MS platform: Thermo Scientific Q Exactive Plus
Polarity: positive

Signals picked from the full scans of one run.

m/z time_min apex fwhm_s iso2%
547.356 8.79 1.3e6 4 -
448.341 8.79 1.1e6 3 -
1048.646 8.79 1.0e6 3 23
308.185 8.79 5.1e5 4 -
309.227 8.80 3.0e6 10 2
525.306 8.80 1.2e6 9 -
326.253 8.80 9.1e5 9 -
474.308 8.80 8.5e5 3 -
585.363 8.80 5.9e5 10 -
400.235 8.80 5.5e5 9 -
514.298 8.83 7.0e5 4 -
335.160 8.83 5.1e5 5 -
415.259 8.84 4.2e6 3 -
406.746 8.84 1.7e6 4 -
812.484 8.84 6.0e5 4 -
384.235 8.84 5.1e5 4 -
408.165 8.85 5.7e5 4 -
475.217 8.87 1.3e6 4 4
520.274 8.87 8.8e5 4 -
202.143 8.88 5.7e5 5 -
607.376 8.88 5.1e5 9 -
531.816 8.89 2.6e6 7 -
523.303 8.89 1.8e6 5 -
569.370 8.89 9.2e5 4 -
1092.672 8.89 6.6e5 4 20
484.301 8.89 5.5e5 7 -
557.830 8.89 4.5e5 3 -
281.102 8.91 1.1e6 3 -
227.128 8.91 5.7e5 5 -
262.165 8.91 5.2e5 3 -
229.108 8.92 6.0e5 4 -
496.321 8.92 5.6e5 5 -
506.222 8.92 5.3e5 11 -
303.170 8.93 3.9e6 6 2
448.341 8.93 1.4e6 3 -
536.310 8.93 7.2e5 3 -
267.122 8.95 2.8e6 4 -
547.319 8.95 1.1e6 9 -
249.112 8.95 6.1e5 6 -
324.238 8.95 5.5e5 9 -
422.248 8.96 5.4e5 9 -
418.212 8.97 1.1e6 3 -
437.272 8.99 3.9e6 4 -
428.759 8.99 1.8e6 4 -
420.245 8.99 6.6e5 3 -
285.133 8.99 6.4e5 7 -
553.829 9.00 2.4e6 6 -
545.316 9.00 1.4e6 5 -
379.571 9.00 1.1e6 3 -
390.922 9.00 1.0e6 4 -
373.895 9.00 9.8e5 3 -
591.383 9.00 7.0e5 3 -
1136.698 9.00 6.6e5 3 -
385.246 9.00 6.2e5 3 -
569.332 9.04 1.0e6 8 -
518.334 9.04 6.2e5 4 -
558.324 9.04 4.9e5 4 -
492.291 9.05 5.8e5 4 -
564.301 9.05 5.0e5 4 -
519.243 9.07 1.1e6 4 -
526.292 9.08 4.7e5 3 -
405.597 9.09 3.8e6 4 -
399.922 9.09 2.3e6 4 -
388.571 9.09 1.8e6 4 -
569.834 9.09 5.2e5 8 -
613.396 9.09 4.9e5 3 -
394.246 9.11 2.7e6 4 -
575.842 9.11 2.3e6 6 -
567.329 9.11 1.3e6 6 -
444.262 9.11 6.1e5 8 -
459.285 9.12 4.1e6 4 -
450.772 9.12 1.9e6 4 -
442.258 9.12 7.7e5 4 -
540.347 9.15 4.9e5 4 -
580.336 9.15 4.5e5 4 -
418.212 9.16 1.2e6 4 -
277.047 9.16 4.4e5 4 -
591.345 9.18 9.1e5 9 -
468.306 9.18 9.1e5 6 -
297.217 9.19 4.7e5 4 -
414.597 9.20 4.3e6 4 -
604.365 9.20 3.3e6 4 -
403.246 9.20 2.9e6 4 -
597.855 9.20 1.6e6 6 -
589.342 9.20 9.3e5 6 -
410.257 9.20 9.0e5 4 -
404.582 9.20 4.4e5 4 -
253.150 9.22 2.9e6 4 -
448.341 9.22 1.2e6 4 -
430.331 9.22 4.5e5 3 -
505.293 9.22 4.5e5 4 -
184.115 9.23 1.4e6 6 -
550.248 9.23 6.2e5 11 -
481.298 9.24 3.7e6 5 -
472.785 9.24 1.7e6 4 -
563.269 9.24 9.6e5 4 -
466.275 9.24 7.3e5 8 -
464.272 9.24 6.9e5 4 -
312.217 9.26 3.9e6 4 -
613.860 9.26 5.2e5 8 -
267.138 9.27 1.7e6 4 -
285.148 9.27 8.3e5 4 -
417.922 9.28 3.9e6 4 -
626.378 9.28 2.8e6 4 -
852.508 9.28 1.4e6 4 -
628.381 9.30 3.8e6 7 -
424.932 9.30 1.6e6 6 -
619.868 9.30 1.5e6 6 -
613.358 9.30 8.1e5 8 -
611.355 9.30 8.0e5 5 -
413.581 9.30 7.6e5 5 -
419.257 9.30 6.2e5 6 -
407.906 9.30 4.9e5 5 -
389.122 9.35 6.8e5 4 -
406.149 9.35 5.7e5 4 -
503.311 9.36 3.7e6 4 -
494.798 9.36 1.7e6 5 -
635.371 9.36 8.5e5 8 -
486.284 9.36 7.5e5 5 -
488.287 9.36 6.6e5 8 -
656.905 9.38 4.1e6 3 -
648.391 9.38 2.3e6 3 -
706.451 9.38 1.6e6 3 -
458.969 9.38 5.3e5 2 -
451.275 9.38 4.5e5 3 -
650.394 9.39 3.1e6 7 -
641.881 9.39 1.3e6 6 -
621.327 9.39 1.1e6 5 -
428.257 9.39 1.1e6 5 -
433.932 9.39 1.0e6 6 -
633.368 9.39 7.5e5 5 -
422.581 9.39 6.3e5 5 -
594.275 9.39 5.9e5 14 -
439.608 9.40 3.5e6 7 -
607.295 9.40 8.8e5 5 -
279.180 9.40 6.5e5 10 -
312.216 9.43 1.8e6 6 -
436.929 9.43 5.6e5 4 -
431.253 9.43 4.9e5 4 -
285.075 9.44 4.0e6 5 -
448.341 9.44 6.9e5 4 -
498.981 9.44 5.5e5 8 -
473.644 9.46 6.7e5 3 -
525.324 9.47 4.0e6 4 -
678.917 9.47 3.5e6 4 -
516.811 9.47 2.3e6 4 -
670.404 9.47 2.1e6 4 -
508.298 9.47 1.0e6 4 -
655.381 9.47 7.8e5 5 -
136.021 9.47 7.8e5 21 -
638.301 9.47 6.4e5 10 -
672.407 9.48 3.1e6 6 -
448.608 9.48 1.7e6 5 -
442.932 9.48 1.6e6 6 -
343.165 9.48 1.3e6 4 -
663.894 9.48 1.2e6 6 -
437.256 9.48 1.2e6 4 -
613.299 9.48 1.1e6 7 -
657.384 9.48 1.0e6 7 -
510.300 9.48 9.1e5 6 -
1181.627 9.48 8.3e5 3 -
444.268 9.48 6.1e5 6 -
513.657 9.48 5.8e5 6 -
296.162 9.48 4.5e5 8 -
97.423 9.50 4.7e5 8 -
694.922 9.51 1.1e6 8 -
451.604 9.51 8.8e5 3 -
445.928 9.51 5.5e5 4 -
679.397 9.51 5.2e5 8 -
488.653 9.54 5.1e5 3 -
709.444 9.55 4.2e6 4 -
700.931 9.55 1.5e6 4 -
692.417 9.55 8.0e5 4 -
458.943 9.55 6.5e5 8 -
651.321 9.55 6.2e5 6 -
468.959 9.56 4.1e6 7 -
463.283 9.56 1.6e6 7 -
457.608 9.56 1.6e6 5 -
694.421 9.56 1.5e6 8 -
451.933 9.56 1.1e6 6 -
685.908 9.56 5.4e5 7 -
547.337 9.58 3.1e6 3 -
538.824 9.58 1.3e6 4 -
222.185 9.58 9.4e5 5 -
530.310 9.58 6.0e5 4 -
466.278 9.59 6.6e5 3 -
532.313 9.59 6.3e5 9 -
460.604 9.59 5.5e5 3 -
731.457 9.62 2.7e6 4 -
502.993 9.62 5.3e5 2 -
722.944 9.63 8.4e5 4 -
473.618 9.63 7.1e5 7 -
714.430 9.63 4.6e5 4 -
483.634 9.64 4.2e6 7 -
477.958 9.64 1.6e6 6 -
472.283 9.64 1.6e6 5 -
466.608 9.64 1.2e6 6 -
716.434 9.64 9.6e5 7 -
480.955 9.67 6.1e5 4 -
712.373 9.68 4.3e6 5 9
